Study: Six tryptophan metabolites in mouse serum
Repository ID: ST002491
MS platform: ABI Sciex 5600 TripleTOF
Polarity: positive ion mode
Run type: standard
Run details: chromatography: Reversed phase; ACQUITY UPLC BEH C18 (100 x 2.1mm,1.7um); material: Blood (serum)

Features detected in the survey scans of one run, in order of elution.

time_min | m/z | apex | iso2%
5.78 | 437.2360 | 8.8e2 | -
5.78 | 155.0020 | 2.0e2 | -
5.78 | 453.3055 | 1.3e2 | -
5.78 | 352.2326 | 1.2e2 | -
5.82 | 327.1795 | 1.7e2 | -
5.82 | 459.2608 | 1.3e2 | -
5.82 | 387.2015 | 9.2e1 | -
5.82 | 204.0951 | 6.7e1 | -
5.86 | 432.2744 | 2.4e2 | -
5.86 | 475.2885 | 1.7e2 | -
5.86 | 415.2333 | 1.6e2 | -
5.86 | 272.1535 | 1.5e2 | -
5.86 | 372.1035 | 1.5e2 | -
5.86 | 111.0094 | 1.2e2 | -
5.86 | 125.9654 | 1.2e2 | -
5.86 | 426.3108 | 9.8e1 | -
5.86 | 393.2131 | 8.3e1 | -
5.90 | 245.1366 | 1.2e3 | -
5.90 | 309.2269 | 4.4e2 | -
5.90 | 181.9260 | 1.3e2 | -
5.90 | 221.1532 | 1.3e2 | -
5.90 | 73.9447 | 1.2e2 | -
5.90 | 140.9626 | 1.1e2 | -
5.90 | 165.0904 | 1.1e2 | -
5.90 | 69.0132 | 1.1e2 | -
5.90 | 385.2188 | 1.1e2 | -
5.90 | 117.9589 | 9.3e1 | -
5.90 | 169.0890 | 5.6e1 | -
5.94 | 191.0665 | 2.2e2 | -
5.94 | 137.9649 | 1.6e2 | -
5.94 | 419.3164 | 1.4e2 | -
5.94 | 396.2607 | 1.3e2 | -
5.94 | 158.1546 | 1.3e2 | -
5.94 | 153.1253 | 1.3e2 | -
5.94 | 315.1429 | 1.0e2 | -
5.98 | 489.3069 | 3.1e2 | -
5.98 | 425.3102 | 3.0e2 | -
5.98 | 293.8561 | 2.5e2 | -
5.98 | 279.0923 | 2.0e2 | -
5.98 | 257.2481 | 2.0e2 | -
5.98 | 505.3324 | 1.4e2 | -
5.98 | 123.9640 | 1.3e2 | -
5.98 | 352.2410 | 1.1e2 | -
5.98 | 201.0746 | 1.0e2 | -
6.02 | 207.0994 | 1.7e2 | -
6.02 | 294.8653 | 1.4e2 | -
6.06 | 275.1605 | 3.3e2 | -
6.06 | 185.1148 | 2.6e2 | -
6.06 | 193.0835 | 1.6e2 | -
6.06 | 129.0527 | 1.1e2 | -
6.06 | 253.1799 | 1.1e2 | -
6.06 | 289.2014 | 7.8e1 | -
6.06 | 193.9245 | 7.2e1 | -
6.10 | 389.2523 | 5.2e2 | -
6.10 | 371.2026 | 3.0e2 | -
6.10 | 390.2555 | 2.5e2 | -
6.10 | 261.1288 | 2.5e2 | -
6.10 | 187.9251 | 2.4e2 | -
6.10 | 128.9699 | 2.2e2 | -
6.10 | 237.1096 | 1.8e2 | -
6.10 | 101.0594 | 1.6e2 | -
6.10 | 174.9543 | 1.5e2 | -
6.10 | 429.2454 | 1.5e2 | -
6.10 | 393.2949 | 1.4e2 | -
6.10 | 210.9374 | 1.1e2 | -
6.10 | 151.0349 | 1.1e2 | -
6.10 | 139.0751 | 1.1e2 | -
6.10 | 91.0528 | 9.8e1 | -
6.14 | 275.8882 | 2.2e2 | -
6.14 | 214.9135 | 2.2e2 | -
6.14 | 167.1049 | 2.2e2 | -
6.14 | 295.8534 | 1.3e2 | -
6.14 | 155.0702 | 1.3e2 | -
6.14 | 184.9228 | 1.1e2 | -
6.14 | 97.9993 | 9.9e1 | -
6.14 | 135.9247 | 9.7e1 | -
6.14 | 119.0869 | 9.1e1 | -
6.14 | 123.0432 | 8.7e1 | -
6.14 | 486.8196 | 6.9e1 | -
6.14 | 109.1010 | 6.6e1 | -
6.14 | 107.0852 | 6.5e1 | -
6.14 | 123.0819 | 4.6e1 | -
6.18 | 55.0070 | 2.4e2 | -
6.18 | 165.0872 | 6.7e1 | -
6.22 | 115.0751 | 6.0e1 | -
6.22 | 70.9920 | 5.5e1 | -
6.22 | 249.1096 | 4.8e1 | -
6.26 | 219.8979 | 1.6e2 | -
6.26 | 373.1016 | 1.4e2 | -
6.26 | 112.0063 | 1.4e2 | -
6.26 | 216.1288 | 1.3e2 | -
6.26 | 432.2699 | 1.3e2 | -
6.26 | 249.1861 | 1.3e2 | -
6.26 | 138.9736 | 1.0e2 | -
6.26 | 136.1111 | 9.1e1 | -
6.26 | 150.1281 | 7.1e1 | -
6.30 | 409.2785 | 4.1e2 | -
6.30 | 336.1330 | 2.2e2 | -
6.30 | 372.1029 | 2.1e2 | -
6.30 | 274.1681 | 2.0e2 | -
6.30 | 247.8918 | 2.0e2 | -
6.30 | 415.2351 | 1.7e2 | -
6.30 | 82.0139 | 1.7e2 | -
6.30 | 209.1156 | 1.6e2 | -
6.30 | 327.1761 | 1.5e2 | -
6.30 | 374.2241 | 1.2e2 | -
6.30 | 134.0797 | 1.1e2 | -
6.30 | 78.9988 | 1.0e2 | -
6.30 | 138.9779 | 9.9e1 | -
6.30 | 184.8863 | 9.8e1 | -
6.30 | 182.9850 | 9.7e1 | -
6.30 | 214.1125 | 9.6e1 | -
6.30 | 155.1046 | 8.2e1 | -
6.30 | 177.0537 | 8.0e1 | -
6.30 | 116.9723 | 7.8e1 | -
6.30 | 139.1117 | 7.8e1 | -
6.30 | 193.1220 | 6.7e1 | -
6.34 | 349.1872 | 8.2e1 | -
6.38 | 256.1232 | 6.2e1 | -
6.42 | 525.2880 | 6.5e2 | -
6.42 | 256.0782 | 1.0e2 | -
6.42 | 287.1471 | 7.3e1 | -
6.42 | 299.1115 | 7.2e1 | -
6.42 | 262.8564 | 7.0e1 | -
6.42 | 302.1658 | 6.8e1 | -
6.42 | 130.9324 | 6.0e1 | -
6.46 | 341.0946 | 1.8e2 | -
6.46 | 355.0718 | 1.7e2 | -
6.46 | 421.2040 | 1.6e2 | -
6.46 | 483.3554 | 1.3e2 | -
6.46 | 569.3904 | 1.2e2 | -
6.46 | 410.2787 | 1.2e2 | -
6.46 | 454.3058 | 9.3e1 | -
6.46 | 169.0852 | 8.4e1 | -
6.46 | 178.1233 | 8.1e1 | -
6.46 | 204.0987 | 7.9e1 | -
6.46 | 239.2377 | 7.7e1 | -
6.46 | 171.0640 | 6.0e1 | -
6.50 | 184.9873 | 3.6e2 | -
6.50 | 185.1152 | 2.9e2 | -
6.50 | 355.1144 | 2.2e2 | -
6.50 | 137.9642 | 1.9e2 | -
6.50 | 69.9927 | 1.8e2 | -
6.50 | 311.1447 | 1.7e2 | -
6.50 | 352.2378 | 1.2e2 | -
6.50 | 351.1007 | 1.2e2 | -
6.50 | 197.1147 | 1.1e2 | -
6.50 | 225.9127 | 8.9e1 | -
6.50 | 67.5219 | 8.7e1 | -
6.50 | 393.2079 | 7.8e1 | -
6.50 | 327.1438 | 7.3e1 | -
6.50 | 121.0648 | 7.2e1 | -
6.50 | 181.1223 | 7.1e1 | -
6.50 | 98.9828 | 6.5e1 | -
6.50 | 87.0436 | 5.5e1 | -
6.57 | 239.0888 | 6.1e2 | -
6.57 | 315.1408 | 1.3e2 | -
6.57 | 358.2015 | 1.1e2 | -
6.57 | 387.1957 | 1.0e2 | -
6.57 | 262.8602 | 8.6e1 | -
6.57 | 185.9237 | 7.9e1 | -
6.57 | 115.9379 | 5.3e1 | -
6.61 | 182.1899 | 2.9e2 | -
6.61 | 314.9054 | 7.3e1 | -
6.61 | 139.0754 | 4.6e1 | -
6.65 | 316.1821 | 1.5e2 | -
6.65 | 257.2467 | 1.5e2 | -
6.65 | 330.1993 | 1.2e2 | -
6.65 | 199.1319 | 1.1e2 | -
6.65 | 583.4099 | 8.3e1 | -
6.65 | 158.0024 | 6.5e1 | -
6.65 | 327.0788 | 5.5e1 | -
6.69 | 357.1897 | 3.2e2 | -
6.69 | 369.1969 | 2.9e2 | -
6.69 | 392.2877 | 2.8e2 | -
6.69 | 131.9673 | 2.1e2 | -
6.69 | 234.0983 | 2.0e2 | -
6.69 | 184.9245 | 1.9e2 | -
6.69 | 547.3442 | 1.8e2 | -
6.69 | 172.9572 | 1.7e2 | -
6.69 | 279.1803 | 1.6e2 | -
6.69 | 226.9534 | 1.4e2 | -
6.69 | 390.2552 | 1.3e2 | -
6.69 | 155.0692 | 1.2e2 | -
6.69 | 418.2521 | 1.1e2 | -
6.69 | 414.2705 | 1.1e2 | -
6.69 | 263.1238 | 1.1e2 | -
6.69 | 272.8821 | 8.6e1 | -
6.69 | 195.0628 | 7.3e1 | -
6.69 | 54.4963 | 5.8e1 | -
6.73 | 223.9889 | 7.2e1 | -
6.77 | 387.1992 | 1.1e2 | -
6.77 | 138.9753 | 8.9e1 | -
6.77 | 325.1622 | 5.8e1 | -
6.81 | 483.3536 | 9.1e1 | -
6.81 | 357.1488 | 6.8e1 | -
6.81 | 397.1897 | 5.5e1 | -
6.85 | 337.2237 | 1.5e2 | -
6.85 | 489.3025 | 1.5e2 | -
6.85 | 294.8645 | 9.2e1 | -
6.85 | 392.8163 | 9.1e1 | -
6.85 | 151.1120 | 8.4e1 | -
6.85 | 385.2201 | 7.5e1 | -
6.85 | 165.0897 | 5.1e1 | -
6.89 | 241.1042 | 6.0e2 | -
6.89 | 313.1420 | 3.0e2 | -
6.89 | 223.0935 | 2.9e2 | -
6.89 | 267.1228 | 2.3e2 | -
6.89 | 287.1470 | 2.0e2 | -
6.89 | 384.3134 | 2.0e2 | -
6.89 | 517.2972 | 1.9e2 | -
6.89 | 503.3219 | 1.8e2 | -
6.89 | 409.2761 | 1.5e2 | -
6.89 | 251.1266 | 1.3e2 | -
6.89 | 300.1519 | 1.2e2 | -
6.89 | 183.1003 | 1.0e2 | -
6.89 | 429.2509 | 9.7e1 | -
6.89 | 210.9343 | 9.7e1 | -
6.89 | 117.9584 | 9.6e1 | -
6.89 | 230.8902 | 8.9e1 | -
6.89 | 269.1021 | 5.8e1 | -
6.93 | 167.1042 | 1.4e3 | -
6.93 | 126.9641 | 2.9e2 | -
6.93 | 209.0802 | 8.0e1 | -
6.93 | 295.1515 | 7.5e1 | -
6.93 | 253.9089 | 7.3e1 | -
6.93 | 345.1873 | 5.5e1 | -
6.93 | 52.0054 | 4.4e1 | -
6.97 | 55.0084 | 2.9e2 | -
6.97 | 219.8993 | 7.4e1 | -
6.97 | 235.1324 | 6.4e1 | -
6.97 | 293.1342 | 5.8e1 | -
6.97 | 314.1656 | 5.2e1 | -
7.01 | 419.3119 | 6.0e1 | -
7.01 | 193.9253 | 5.1e1 | -
7.01 | 204.0965 | 3.8e1 | -
7.05 | 390.2578 | 1.2e2 | -
7.05 | 289.1271 | 1.0e2 | -
7.05 | 279.1221 | 8.0e1 | -
7.05 | 150.1272 | 6.5e1 | -
7.05 | 158.1544 | 5.3e1 | -
7.05 | 157.9680 | 5.3e1 | -
7.05 | 300.8740 | 5.0e1 | -
7.09 | 243.1205 | 5.3e2 | -
7.09 | 144.9827 | 1.3e2 | -
7.09 | 183.9613 | 1.2e2 | -
7.09 | 533.3297 | 1.1e2 | -
7.09 | 315.1439 | 1.1e2 | -
7.09 | 403.2302 | 9.9e1 | -
7.09 | 221.1532 | 9.1e1 | -
7.09 | 160.9623 | 8.7e1 | -
7.09 | 169.1211 | 8.0e1 | -
7.09 | 113.0590 | 7.2e1 | -
7.09 | 155.1072 | 6.5e1 | -
7.09 | 259.1159 | 5.9e1 | -
7.09 | 54.4969 | 4.1e1 | -
7.13 | 273.1674 | 1.2e3 | -
7.13 | 349.1829 | 1.1e2 | -
7.13 | 209.9377 | 7.6e1 | -
7.13 | 253.1420 | 6.7e1 | -
7.17 | 215.0903 | 1.0e2 | -
7.17 | 302.1650 | 7.6e1 | -
7.17 | 184.8844 | 4.9e1 | -
7.21 | 179.0885 | 6.5e2 | -
7.21 | 396.2605 | 8.7e1 | -
7.25 | 459.2569 | 1.9e2 | -
7.25 | 415.2331 | 1.8e2 | -
7.25 | 256.0779 | 1.1e2 | -
7.25 | 445.2410 | 8.4e1 | -
7.25 | 341.1577 | 7.4e1 | -
7.29 | 302.0204 | 1.3e3 | -
7.29 | 299.1491 | 1.2e3 | -
7.29 | 165.0747 | 4.4e2 | -
7.29 | 425.3107 | 3.8e2 | -
7.29 | 369.1929 | 2.6e2 | -
7.29 | 453.3069 | 2.5e2 | -
7.29 | 281.1355 | 2.3e2 | -
7.29 | 467.3208 | 2.0e2 | -
7.29 | 171.9930 | 2.0e2 | -
7.29 | 395.2633 | 1.9e2 | -
7.29 | 303.8825 | 1.8e2 | -
7.29 | 99.9682 | 1.7e2 | -
7.29 | 383.1023 | 1.7e2 | -
7.29 | 234.0952 | 1.6e2 | -
7.29 | 77.9975 | 1.4e2 | -
7.29 | 487.2839 | 1.4e2 | -
7.29 | 120.9686 | 1.4e2 | -
7.29 | 323.1441 | 1.2e2 | -
7.29 | 374.2234 | 1.1e2 | -
7.29 | 181.9246 | 1.1e2 | -
7.29 | 399.0699 | 1.0e2 | -
7.29 | 327.1423 | 9.7e1 | -
7.29 | 67.5224 | 9.6e1 | -
7.29 | 112.0064 | 9.0e1 | -
7.29 | 123.0806 | 8.6e1 | -
7.29 | 73.5317 | 7.8e1 | -
7.29 | 94.9651 | 7.6e1 | -
7.29 | 98.9836 | 7.1e1 | -
7.29 | 297.1694 | 6.7e1 | -
7.29 | 155.0020 | 6.5e1 | -
7.33 | 300.1513 | 4.8e2 | -
7.33 | 135.0802 | 3.3e2 | -
7.33 | 445.2770 | 3.1e2 | -
7.33 | 393.2964 | 2.7e2 | -
7.33 | 337.1074 | 2.3e2 | -
7.33 | 390.2519 | 2.0e2 | -
7.33 | 261.1313 | 1.9e2 | -
7.33 | 432.2710 | 1.7e2 | -
7.33 | 355.1092 | 1.6e2 | -
7.33 | 154.9657 | 1.6e2 | -
7.33 | 171.0994 | 1.5e2 | -
7.33 | 484.3520 | 1.4e2 | -
7.33 | 229.1412 | 1.3e2 | -
7.33 | 172.9568 | 1.1e2 | -
7.33 | 245.0989 | 1.1e2 | -
7.33 | 214.1133 | 9.6e1 | -
7.33 | 293.1365 | 9.4e1 | -
7.33 | 299.1123 | 8.9e1 | -
7.33 | 243.8838 | 6.0e1 | -
7.37 | 358.1984 | 1.8e2 | -
7.37 | 547.3479 | 1.2e2 | -
7.37 | 368.2703 | 1.1e2 | -
7.37 | 481.2620 | 1.1e2 | -
7.37 | 186.9814 | 7.3e1 | -
7.37 | 272.8774 | 6.9e1 | -
7.45 | 199.0937 | 6.9e2 | -
7.45 | 360.2089 | 1.9e2 | -
7.45 | 183.0623 | 1.2e2 | -
7.45 | 445.1202 | 1.0e2 | -
7.45 | 309.1316 | 9.4e1 | -
7.45 | 213.1460 | 8.6e1 | -
7.45 | 337.1629 | 6.6e1 | -
7.49 | 285.1308 | 6.7e2 | -
7.49 | 213.0738 | 1.5e2 | -
7.49 | 167.1055 | 1.4e2 | -
7.49 | 155.0700 | 1.1e2 | -
7.49 | 253.9100 | 7.8e1 | -
7.49 | 442.3381 | 7.7e1 | -
7.49 | 352.2391 | 6.9e1 | -
7.49 | 161.0119 | 6.2e1 | -
7.49 | 178.1214 | 4.9e1 | -
7.53 | 163.1326 | 3.5e2 | -
7.53 | 373.1849 | 1.0e2 | -
7.53 | 153.1275 | 6.3e1 | -
7.53 | 256.1218 | 5.5e1 | -
7.56 | 297.1326 | 9.5e1 | -
7.56 | 247.8911 | 6.2e1 | -
7.60 | 277.1413 | 6.5e1 | -
7.60 | 227.1262 | 5.7e1 | -
7.64 | 483.3518 | 2.0e2 | -
7.64 | 330.1956 | 1.9e2 | -
7.64 | 221.1146 | 1.4e2 | -
7.64 | 349.1859 | 1.1e2 | -
7.64 | 345.1851 | 1.1e2 | -
7.64 | 225.1101 | 9.4e1 | -
7.64 | 215.0885 | 8.9e1 | -
7.64 | 209.1169 | 8.3e1 | -
7.64 | 54.4966 | 8.2e1 | -
7.64 | 548.3493 | 8.0e1 | -
7.64 | 307.1504 | 8.0e1 | -
7.64 | 253.1056 | 7.0e1 | -
7.64 | 361.2339 | 6.9e1 | -
7.64 | 169.0843 | 5.0e1 | -
7.68 | 453.3088 | 2.7e2 | -
7.68 | 193.1213 | 2.3e2 | -
7.68 | 294.8630 | 2.0e2 | -
7.68 | 245.0797 | 1.9e2 | -
7.68 | 505.3333 | 1.8e2 | -
7.68 | 291.8615 | 1.8e2 | -
7.68 | 125.9638 | 1.8e2 | -
7.68 | 525.3633 | 1.6e2 | -
7.68 | 437.2365 | 1.6e2 | -
7.68 | 511.3483 | 1.6e2 | -
7.68 | 125.0956 | 1.5e2 | -
7.68 | 129.0521 | 1.4e2 | -
7.68 | 387.2000 | 1.4e2 | -
7.68 | 279.1811 | 1.3e2 | -
7.68 | 295.8532 | 1.2e2 | -
7.68 | 344.1763 | 1.1e2 | -
7.68 | 358.1987 | 1.1e2 | -
7.68 | 138.9789 | 9.2e1 | -
7.68 | 155.1054 | 9.2e1 | -
7.68 | 121.9670 | 9.1e1 | -
7.68 | 583.4047 | 8.5e1 | -
7.68 | 87.9370 | 7.7e1 | -
7.68 | 288.9217 | 6.0e1 | -
7.68 | 184.8843 | 4.8e1 | -
7.72 | 197.9168 | 6.4e1 | -
7.76 | 230.8907 | 5.8e1 | -
7.80 | 218.2113 | 6.5e2 | -
7.80 | 453.3025 | 9.2e1 | -
7.80 | 201.0732 | 9.2e1 | -
7.80 | 517.2972 | 9.0e1 | -
7.80 | 256.0793 | 8.8e1 | -
7.80 | 445.2381 | 7.3e1 | -
7.80 | 171.0628 | 7.1e1 | -
7.80 | 139.9871 | 6.4e1 | -
7.80 | 245.1004 | 6.3e1 | -
7.84 | 179.1059 | 1.8e2 | -
7.84 | 285.2793 | 1.3e2 | -
